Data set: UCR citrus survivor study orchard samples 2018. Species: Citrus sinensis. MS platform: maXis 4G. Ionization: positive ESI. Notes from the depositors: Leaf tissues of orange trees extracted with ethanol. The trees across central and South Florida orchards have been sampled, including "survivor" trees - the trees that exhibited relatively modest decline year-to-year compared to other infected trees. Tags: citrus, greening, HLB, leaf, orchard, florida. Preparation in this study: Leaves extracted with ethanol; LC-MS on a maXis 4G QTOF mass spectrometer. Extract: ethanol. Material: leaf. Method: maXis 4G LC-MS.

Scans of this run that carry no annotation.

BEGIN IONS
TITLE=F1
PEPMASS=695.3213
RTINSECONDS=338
229.085 999
467.203 364
230.090 196
468.206 114
337.157 92
367.115 83
175.039 63
337.656 45
187.037 44
470.169 39
137.059 28
377.253 28
311.128 26
405.122 25
465.190 25
368.116 25
161.133 24
353.135 23
223.145 22
313.144 22
161.059 21
141.020 21
END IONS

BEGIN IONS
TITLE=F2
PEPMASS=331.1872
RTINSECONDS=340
331.188 999
329.136 245
299.125 92
311.129 41
271.095 41
182.068 36
309.075 35
245.085 32
255.058 32
287.115 31
177.044 29
81.067 29
227.069 29
123.043 25
303.065 24
212.076 23
281.084 23
201.083 22
315.121 22
271.125 22
173.057 21
182.111 21
END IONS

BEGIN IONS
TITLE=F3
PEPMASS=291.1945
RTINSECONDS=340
251.068 999
291.195 831
207.137 312
269.076 174
266.069 172
229.085 138
189.125 129
275.073 93
137.057 73
230.090 72
252.072 59
85.063 57
147.115 52
175.038 52
257.070 50
147.044 47
152.027 44
285.047 42
277.075 42
161.037 38
165.092 37
187.039 35
END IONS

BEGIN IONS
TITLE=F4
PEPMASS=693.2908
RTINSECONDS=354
369.130 999
419.111 619
175.038 448
329.140 344
245.082 325
229.049 275
370.135 213
349.143 182
420.115 141
147.044 102
227.070 96
347.149 90
119.047 82
350.144 72
487.174 70
246.082 66
330.141 65
161.058 52
349.191 43
347.216 42
347.261 41
243.063 38
END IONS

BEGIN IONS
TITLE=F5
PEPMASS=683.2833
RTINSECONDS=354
337.141 999
229.085 281
338.146 206
369.130 183
269.078 145
335.219 92
230.088 79
370.134 53
268.071 38
333.203 37
316.287 32
371.140 30
339.144 28
209.021 22
270.082 22
337.232 21
245.081 20
334.211 20
END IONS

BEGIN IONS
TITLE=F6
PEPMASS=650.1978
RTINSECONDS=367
391.243 999
388.214 573
259.093 524
416.119 519
389.221 466
521.151 444
387.214 438
296.081 430
536.157 420
536.660 289
287.072 283
521.654 271
401.113 246
392.250 207
278.071 169
315.056 138
335.091 138
407.121 136
376.159 127
425.132 117
337.138 114
393.250 109
END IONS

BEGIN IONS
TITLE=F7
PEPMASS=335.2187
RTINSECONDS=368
335.220 999
333.203 26
311.058 24
93.073 21
185.027 21
309.142 20
229.085 20
175.035 20
105.067 19
259.099 17
280.136 17
175.150 17
86.929 16
117.071 15
265.101 15
260.969 14
317.135 14
289.110 14
179.105 13
213.058 13
167.035 13
282.125 13
END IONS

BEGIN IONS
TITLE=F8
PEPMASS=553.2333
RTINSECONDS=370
297.109 999
495.190 658
553.234 390
480.168 339
496.198 272
465.142 268
281.077 248
550.220 192
298.113 171
280.260 145
551.219 140
295.094 136
259.098 124
161.057 104
244.057 103
466.147 101
450.118 100
267.061 96
463.159 88
437.196 83
481.177 82
462.153 81
END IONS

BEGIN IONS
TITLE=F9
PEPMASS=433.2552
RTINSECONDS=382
433.255 999
431.131 11
119.082 8
361.237 8
431.236 8
181.066 7
375.211 6
135.075 6
225.112 6
177.097 6
346.143 6
416.211 6
254.155 5
420.130 5
409.141 5
91.057 5
312.152 5
END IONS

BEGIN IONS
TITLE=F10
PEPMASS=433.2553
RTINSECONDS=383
433.255 999
332.092 34
329.137 16
431.189 13
375.218 12
199.072 12
431.233 12
385.199 10
133.105 9
233.075 9
243.102 9
361.199 9
226.083 9
311.124 9
389.213 7
125.097 7
349.165 7
227.069 7
225.112 6
105.033 6
344.145 6
219.033 5
END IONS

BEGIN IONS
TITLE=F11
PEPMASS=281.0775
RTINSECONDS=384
281.079 999
134.060 67
181.087 65
266.120 61
211.073 59
177.055 52
167.070 51
229.087 50
207.098 45
175.033 42
226.066 42
254.998 41
264.141 41
249.076 38
238.115 38
262.141 33
158.059 33
159.079 32
184.080 32
235.037 32
272.077 32
272.055 31
END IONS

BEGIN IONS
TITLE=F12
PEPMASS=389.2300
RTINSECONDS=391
389.229 999
349.141 33
387.207 31
353.267 29
134.060 24
81.068 24
369.151 23
331.083 22
387.300 22
123.039 20
297.110 19
133.097 18
383.022 18
262.228 18
190.083 18
227.068 18
266.095 17
341.066 17
332.084 16
350.153 16
138.064 15
329.213 15
END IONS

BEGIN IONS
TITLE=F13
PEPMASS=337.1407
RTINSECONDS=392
337.141 999
269.079 350
268.071 157
253.048 93
229.087 52
270.082 42
314.087 31
284.052 29
254.051 29
198.029 24
332.025 21
197.021 21
325.094 19
291.172 16
111.082 14
335.218 13
239.071 13
335.124 12
81.030 12
301.126 10
273.052 10
324.085 10
END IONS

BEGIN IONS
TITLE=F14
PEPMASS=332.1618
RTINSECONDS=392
332.163 999
175.039 180
247.096 171
229.088 69
314.304 68
296.293 58
315.309 40
264.098 36
284.295 24
248.103 20
263.094 20
278.287 14
309.077 14
169.124 12
83.048 12
247.062 12
329.090 12
81.069 11
95.088 10
187.040 10
259.095 10
204.069 10
END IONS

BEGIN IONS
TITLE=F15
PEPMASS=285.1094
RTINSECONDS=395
285.111 999
255.067 531
245.119 483
229.090 347
273.063 326
271.083 303
282.102 293
253.083 276
262.065 266
270.077 255
225.086 250
242.082 180
129.071 157
235.132 147
187.071 139
201.087 139
169.067 134
265.011 129
197.093 124
181.084 121
233.017 119
200.111 116
END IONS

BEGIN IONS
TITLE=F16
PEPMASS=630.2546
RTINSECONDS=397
389.231 999
395.147 346
390.235 185
259.097 183
402.139 173
394.119 170
280.083 151
395.652 151
245.113 148
161.133 145
291.110 123
508.186 119
385.131 118
285.045 116
171.080 114
298.092 111
404.158 106
515.698 105
515.193 100
361.236 98
508.700 98
293.180 92
END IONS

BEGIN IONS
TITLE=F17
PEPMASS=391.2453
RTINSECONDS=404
391.246 999
389.231 239
349.142 29
257.083 24
271.069 14
345.242 14
293.168 14
313.071 14
389.128 12
142.079 11
341.119 11
317.202 10
342.121 10
317.177 9
359.083 9
104.068 9
229.099 9
313.156 9
332.111 9
373.162 9
111.081 9
119.087 9
END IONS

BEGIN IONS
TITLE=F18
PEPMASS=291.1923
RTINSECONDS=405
291.193 999
251.068 158
89.059 133
151.096 83
133.087 30
85.099 29
269.076 26
230.085 26
266.070 22
252.072 14
203.069 12
248.056 12
276.073 12
259.078 11
281.078 11
257.073 10
163.929 10
250.106 10
141.160 10
150.963 9
264.984 9
229.084 9
END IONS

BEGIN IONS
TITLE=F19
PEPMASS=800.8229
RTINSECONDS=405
435.273 999
313.144 831
488.185 508
335.125 434
257.081 350
385.197 329
488.689 310
341.124 262
486.164 252
493.162 224
461.150 206
489.192 199
495.672 199
332.123 193
245.076 191
259.094 185
417.267 180
351.084 172
575.691 172
491.191 164
181.083 145
490.219 145
END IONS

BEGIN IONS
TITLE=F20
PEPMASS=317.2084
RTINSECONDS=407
259.096 999
203.033 876
217.048 528
260.099 309
315.156 188
175.038 167
81.031 124
243.169 124
286.070 89
315.241 82
204.036 80
317.208 74
147.043 70
97.025 55
261.103 49
139.110 48
119.085 44
218.055 43
161.055 42
229.080 41
315.106 41
135.080 40
END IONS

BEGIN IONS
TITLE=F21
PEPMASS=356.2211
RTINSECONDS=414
135.043 999
356.221 880
354.134 527
194.081 399
152.068 334
324.087 187
134.059 183
284.053 166
195.053 147
141.022 132
177.043 130
159.032 121
200.054 99
218.117 96
121.064 88
161.094 82
86.023 80
178.090 77
182.048 77
136.046 69
339.111 67
233.083 57
END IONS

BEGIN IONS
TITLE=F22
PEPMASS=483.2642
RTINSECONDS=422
200.107 999
201.110 191
196.113 136
158.060 112
259.096 96
182.094 92
181.087 87
483.265 79
266.153 71
395.212 54
467.357 46
167.073 38
197.115 29
273.103 28
180.079 26
158.096 24
89.059 24
130.063 22
229.049 22
132.043 21
229.085 21
284.166 20
END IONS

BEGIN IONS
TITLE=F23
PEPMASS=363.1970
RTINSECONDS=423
143.013 999
243.172 925
363.201 228
361.237 213
347.222 132
244.176 108
99.080 99
261.184 72
207.102 70
243.124 65
259.170 64
345.210 61
144.015 58
105.070 57
179.108 55
197.119 55
81.032 54
163.146 50
260.106 44
109.100 43
147.083 43
225.113 41
END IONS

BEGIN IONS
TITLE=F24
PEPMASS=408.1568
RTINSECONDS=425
131.048 999
264.138 974
408.159 815
368.182 198
265.143 175
229.086 147
132.052 109
286.119 107
134.096 80
369.191 78
365.133 64
135.099 47
265.047 44
181.085 43
198.056 38
176.066 36
103.054 36
175.041 31
386.109 30
121.029 29
197.049 29
266.139 29
END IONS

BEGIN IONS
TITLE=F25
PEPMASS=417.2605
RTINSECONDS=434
417.261 999
415.304 101
256.134 8
313.254 7
159.119 7
END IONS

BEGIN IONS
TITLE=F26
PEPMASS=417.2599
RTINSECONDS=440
417.261 999
415.303 357
351.116 47
159.114 46
163.026 32
272.054 29
205.050 27
363.290 27
267.213 25
231.136 22
83.082 22
296.213 22
119.084 21
277.331 21
185.095 21
199.128 21
325.176 21
95.082 20
189.044 20
253.090 20
295.264 20
305.073 20
END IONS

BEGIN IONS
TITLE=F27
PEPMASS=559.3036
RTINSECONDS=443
331.225 999
243.174 356
81.030 261
332.226 188
111.041 169
229.084 122
329.174 88
261.185 71
251.069 69
244.177 69
147.115 66
556.202 60
169.082 55
557.229 55
217.051 51
163.152 50
329.139 39
203.071 38
557.286 38
227.071 36
317.204 35
196.110 33
END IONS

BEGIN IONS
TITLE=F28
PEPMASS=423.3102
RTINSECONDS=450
423.311 999
179.142 241
331.263 238
421.235 145
121.027 119
123.079 118
421.198 78
349.272 76
159.115 68
293.210 68
332.265 59
161.133 50
303.268 49
115.073 49
233.089 45
245.083 44
119.084 38
151.145 34
247.202 30
350.280 30
321.147 29
229.085 26
END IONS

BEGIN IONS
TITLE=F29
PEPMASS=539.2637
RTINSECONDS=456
281.077 999
272.055 242
539.267 235
299.092 183
244.061 141
282.081 131
419.187 118
313.139 117
161.060 101
537.257 98
437.188 96
95.048 88
259.093 82
183.114 80
229.086 76
159.115 74
235.109 69
171.119 64
133.103 62
285.128 58
311.148 58
359.135 58
END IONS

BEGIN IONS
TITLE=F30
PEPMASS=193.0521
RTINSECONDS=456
133.029 999
178.024 757
170.040 695
137.058 500
134.020 443
161.033 422
160.010 242
149.059 237
146.086 221
148.073 221
135.077 211
155.083 196
106.031 190
120.013 180
176.113 180
94.079 175
150.028 175
135.045 170
177.018 170
179.044 165
151.012 149
165.053 139
END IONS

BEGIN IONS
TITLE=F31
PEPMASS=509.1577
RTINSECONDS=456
281.078 999
339.289 849
251.067 288
266.153 181
299.088 157
266.079 147
282.082 124
507.241 110
229.083 100
313.140 96
264.137 90
314.152 88
340.291 80
224.109 71
259.092 66
221.124 65
271.093 59
189.050 58
238.160 54
168.080 54
507.280 53
283.092 53
END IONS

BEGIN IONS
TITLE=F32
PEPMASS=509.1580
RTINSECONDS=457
266.154 999
281.078 763
339.293 599
238.160 358
266.082 252
251.068 233
265.086 212
267.158 198
507.264 183
255.100 175
282.082 170
340.295 149
208.111 148
252.070 121
506.196 109
313.147 106
268.167 106
231.067 102
257.082 94
507.198 93
250.157 92
264.136 92
END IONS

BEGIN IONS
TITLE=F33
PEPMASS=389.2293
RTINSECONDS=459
301.142 999
389.227 433
349.144 223
302.138 210
331.228 176
371.221 123
121.025 104
372.226 103
318.132 89
117.066 88
161.131 87
229.091 86
276.167 86
183.095 77
273.182 74
115.038 71
348.257 71
175.110 70
187.112 66
205.196 65
289.140 60
303.230 60
END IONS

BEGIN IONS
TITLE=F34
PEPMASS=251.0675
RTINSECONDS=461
251.067 999
210.124 353
234.128 233
195.064 193
181.084 131
195.100 118
194.093 85
184.109 82
212.966 80
220.114 76
184.032 72
194.046 64
208.110 64
235.132 64
236.136 64
137.141 63
113.057 53
179.092 53
180.078 53
222.110 51
226.033 51
167.075 44
END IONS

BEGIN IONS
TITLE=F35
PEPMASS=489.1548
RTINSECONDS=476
203.070 999
245.081 981
175.038 166
246.086 147
204.074 139
187.039 113
227.071 23
230.055 20
END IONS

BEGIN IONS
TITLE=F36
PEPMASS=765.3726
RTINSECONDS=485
337.274 999
338.277 413
175.038 308
467.216 211
231.101 200
467.719 161
299.164 110
229.087 108
183.042 81
339.279 67
268.087 65
250.074 52
433.184 52
365.121 49
476.219 48
300.165 41
127.015 40
232.106 39
468.221 37
201.054 37
445.275 36
259.083 36
END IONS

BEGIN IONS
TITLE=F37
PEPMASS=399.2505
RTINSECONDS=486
399.250 999
229.089 279
175.038 263
363.104 177
164.967 155
231.100 140
200.986 126
319.191 124
329.141 120
397.274 120
130.063 118
227.177 112
220.033 104
298.085 104
203.068 102
301.166 98
351.076 96
258.065 94
185.117 92
290.080 90
371.101 90
283.099 88
END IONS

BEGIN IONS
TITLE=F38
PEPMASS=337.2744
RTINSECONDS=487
337.274 999
107.086 104
294.684 99
95.086 98
315.105 90
81.069 83
119.085 82
308.097 80
295.185 79
79.054 78
125.095 78
137.133 77
83.086 74
291.203 60
161.133 56
282.085 56
306.105 49
245.234 47
147.117 46
171.116 45
109.099 44
215.064 43
END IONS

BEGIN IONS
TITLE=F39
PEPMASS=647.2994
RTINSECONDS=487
349.141 999
321.146 346
350.144 218
322.150 117
327.161 85
346.244 57
345.247 40
229.087 39
644.405 34
271.096 29
239.065 27
297.108 26
89.060 23
243.175 23
253.083 22
323.145 21
285.105 20
645.382 20
END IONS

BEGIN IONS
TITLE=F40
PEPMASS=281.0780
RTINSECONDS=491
281.079 999
111.120 142
141.067 90
248.093 85
129.008 83
251.117 83
143.149 79
210.088 65
212.041 65
212.201 65
238.008 65
244.199 62
254.972 62
144.107 60
182.098 56
252.137 54
159.029 52
186.974 48
181.087 46
268.999 46
179.139 44
211.003 27
END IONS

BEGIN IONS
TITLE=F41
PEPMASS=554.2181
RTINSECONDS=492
554.218 999
327.159 294
310.107 265
338.101 207
271.096 156
536.207 67
280.060 52
339.106 51
259.096 48
229.085 46
328.163 43
313.143 40
537.210 36
311.110 32
533.322 30
203.071 29
506.163 29
272.100 27
245.080 27
308.059 26
268.058 26
324.086 25
END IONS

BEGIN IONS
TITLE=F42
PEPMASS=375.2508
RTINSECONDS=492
375.251 999
373.235 408
282.080 137
121.027 136
291.089 116
254.050 93
302.079 84
273.085 67
277.215 67
364.665 65
358.181 64
330.133 61
167.040 58
216.030 58
332.213 58
137.129 52
289.716 52
364.149 52
237.017 51
271.082 51
293.079 51
344.206 51
END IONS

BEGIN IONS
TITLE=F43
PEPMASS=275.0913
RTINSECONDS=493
233.082 999
205.049 204
234.085 151
275.092 127
218.058 101
217.048 69
149.059 42
256.132 34
190.061 27
243.056 27
177.054 25
189.060 24
END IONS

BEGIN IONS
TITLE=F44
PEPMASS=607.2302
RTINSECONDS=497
605.422 999
349.141 188
351.249 66
281.076 66
607.231 51
350.147 40
346.246 23
335.124 21
END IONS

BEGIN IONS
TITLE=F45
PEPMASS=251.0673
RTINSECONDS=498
251.065 999
220.112 166
235.129 144
205.086 142
195.065 137
234.124 130
217.079 110
177.127 107
207.208 93
210.117 90
138.017 85
192.086 83
192.952 83
113.045 81
141.093 81
151.038 81
93.070 78
165.072 78
194.098 73
221.101 73
249.051 73
165.033 71
END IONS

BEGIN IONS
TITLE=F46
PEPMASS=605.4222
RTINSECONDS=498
605.423 999
349.140 127
345.239 83
365.135 31
281.078 25
351.251 25
243.172 24
603.388 20
350.146 20
321.169 18
81.031 15
346.242 13
505.163 13
602.325 13
338.098 8
244.175 8
602.477 8
501.225 8
602.358 7
183.098 7
603.294 6
125.054 6
END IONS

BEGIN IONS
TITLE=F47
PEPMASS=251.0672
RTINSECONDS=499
251.070 999
235.135 211
172.950 116
196.109 111
137.125 86
217.166 84
175.100 81
218.105 68
230.135 68
173.008 67
242.993 65
163.105 63
155.084 58
235.167 58
136.929 53
220.105 53
145.082 51
219.086 51
181.081 47
204.089 47
195.108 46
246.063 39
END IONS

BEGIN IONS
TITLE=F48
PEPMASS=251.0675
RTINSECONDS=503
251.068 999
234.126 740
220.109 244
194.095 193
235.138 183
221.118 146
218.096 136
167.081 127
195.058 125
195.104 101
195.134 99
184.091 94
210.127 94
204.021 85
168.079 82
137.056 80
155.026 80
206.099 78
205.088 75
131.000 73
180.077 68
219.109 63
END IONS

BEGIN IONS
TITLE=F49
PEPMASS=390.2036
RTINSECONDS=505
390.205 999
349.139 283
350.149 31
288.132 24
327.156 18
303.068 17
175.034 16
267.033 16
315.247 15
222.127 15
207.100 14
331.267 14
138.030 14
351.147 14
332.085 14
160.046 13
130.997 13
329.260 13
145.105 12
375.268 12
336.116 12
147.080 12
END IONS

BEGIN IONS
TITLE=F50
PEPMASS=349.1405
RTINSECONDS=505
349.142 999
311.187 43
347.258 40
95.085 25
130.999 24
85.065 21
155.085 18
205.004 18
262.102 18
293.188 17
338.152 17
330.163 16
98.973 16
149.133 16
315.204 15
189.079 15
223.048 15
230.133 15
112.026 14
151.116 14
185.117 14
166.091 14
END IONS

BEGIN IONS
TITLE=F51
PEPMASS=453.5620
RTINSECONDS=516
381.470 999
229.199 611
363.446 393
145.174 367
161.211 296
131.150 281
159.197 274
119.145 258
337.419 253
157.178 217
171.202 200
311.389 189
147.188 180
134.126 162
169.183 151
109.120 138
199.246 138
173.221 130
183.209 130
237.282 129
319.397 121
156.171 120
END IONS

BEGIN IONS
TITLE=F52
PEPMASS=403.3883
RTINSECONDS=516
335.293 999
403.387 789
334.282 437
336.295 137
319.251 108
215.166 56
293.225 50
350.313 43
159.194 39
95.131 38
366.334 38
330.100 37
335.192 37
251.189 35
85.091 34
331.223 34
272.198 33
178.218 32
357.405 31
126.151 30
133.165 30
151.189 30
END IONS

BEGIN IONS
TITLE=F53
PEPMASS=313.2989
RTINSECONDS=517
313.299 999
257.209 561
215.140 108
258.213 83
271.231 66
215.177 57
245.202 24
203.135 23
229.200 23
187.132 22
183.170 22
239.188 21
201.153 19
155.162 19
229.162 18
259.219 15
173.145 15
211.180 13
159.124 13
214.166 13
243.224 12
216.145 11
END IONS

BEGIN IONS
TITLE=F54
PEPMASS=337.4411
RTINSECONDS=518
95.132 999
81.109 612
121.161 267
133.167 210
91.099 198
79.093 187
93.114 180
107.139 162
125.156 132
119.144 130
159.197 96
96.135 88
105.121 87
107.091 80
113.152 80
137.164 76
177.215 71
335.295 60
147.189 58
263.321 58
148.192 56
284.813 55
END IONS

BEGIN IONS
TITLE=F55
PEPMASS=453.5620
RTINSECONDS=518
381.468 999
229.199 692
145.173 511
119.146 452
187.242 393
337.418 375
121.161 349
133.167 340
147.189 328
107.139 285
211.253 268
173.218 252
143.156 248
159.195 219
171.204 201
131.149 191
185.223 190
157.179 178
134.124 171
382.472 160
177.214 156
197.231 151
END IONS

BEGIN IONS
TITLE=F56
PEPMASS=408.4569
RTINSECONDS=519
408.456 999
246.235 844
121.087 289
187.168 188
180.154 187
152.147 118
230.231 111
147.137 90
86.065 80
247.241 76
164.153 74
181.156 55
122.097 40
352.309 40
245.201 33
387.898 33
335.338 32
105.121 31
146.132 30
213.162 27
173.180 24
319.362 23
END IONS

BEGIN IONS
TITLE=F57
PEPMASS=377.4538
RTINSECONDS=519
377.454 999
313.300 417
257.208 282
217.228 133
215.140 129
271.230 95
374.945 51
187.129 42
203.136 40
147.188 34
215.172 34
229.202 30
375.946 30
229.165 29
254.209 29
217.157 28
245.201 26
211.181 25
241.170 24
115.112 21
157.177 20
325.304 20
END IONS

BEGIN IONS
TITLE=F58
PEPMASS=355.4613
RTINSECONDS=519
95.133 999
81.109 725
147.189 482
121.162 450
119.143 372
133.167 368
161.211 289
107.139 208
91.098 182
175.228 173
173.221 142
137.165 131
105.120 127
151.187 125
324.247 123
97.116 118
113.148 95
165.210 87
125.158 78
123.143 71
82.114 70
143.155 70
END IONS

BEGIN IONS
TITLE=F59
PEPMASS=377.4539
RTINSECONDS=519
313.300 999
377.455 968
217.227 399
257.209 390
271.228 274
215.141 106
215.177 100
375.447 84
95.131 83
201.154 81
121.159 80
203.134 80
325.305 77
255.225 70
217.157 68
187.128 67
155.163 63
255.199 59
239.189 54
133.167 54
227.181 54
229.163 52
END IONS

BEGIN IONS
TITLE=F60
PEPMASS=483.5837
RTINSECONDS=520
363.448 999
381.470 600
337.370 483
483.587 436
319.352 393
147.190 270
133.167 231
161.176 197
393.428 181
382.470 170
145.173 165
157.182 152
187.242 133
259.227 131
173.216 122
162.181 115
364.451 115
119.144 113
267.307 113
432.510 106
159.194 104
227.257 100
END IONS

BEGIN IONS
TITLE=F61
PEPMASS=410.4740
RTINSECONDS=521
410.474 999
121.088 892
180.155 299
164.152 66
122.092 48
248.254 41
342.376 41
162.137 28
107.101 27
96.126 27
86.066 24
END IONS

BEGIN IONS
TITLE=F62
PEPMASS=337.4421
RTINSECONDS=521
263.295 999
81.109 944
195.194 944
145.174 803
318.318 760
131.151 705
141.094 705
306.259 705
121.157 641
206.067 619
215.142 608
316.343 608
294.243 597
147.191 586
157.172 586
275.971 564
297.320 532
152.134 521
181.173 521
145.085 500
196.202 478
121.087 456
END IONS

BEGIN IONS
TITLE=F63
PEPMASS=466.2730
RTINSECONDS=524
250.159 999
466.273 620
235.134 204
251.162 189
234.127 175
220.111 139
316.205 91
194.096 61
201.091 47
221.117 43
233.093 35
206.095 33
317.208 31
222.127 30
419.183 27
182.094 27
236.137 26
394.177 26
408.193 26
248.145 26
205.086 25
260.144 24
END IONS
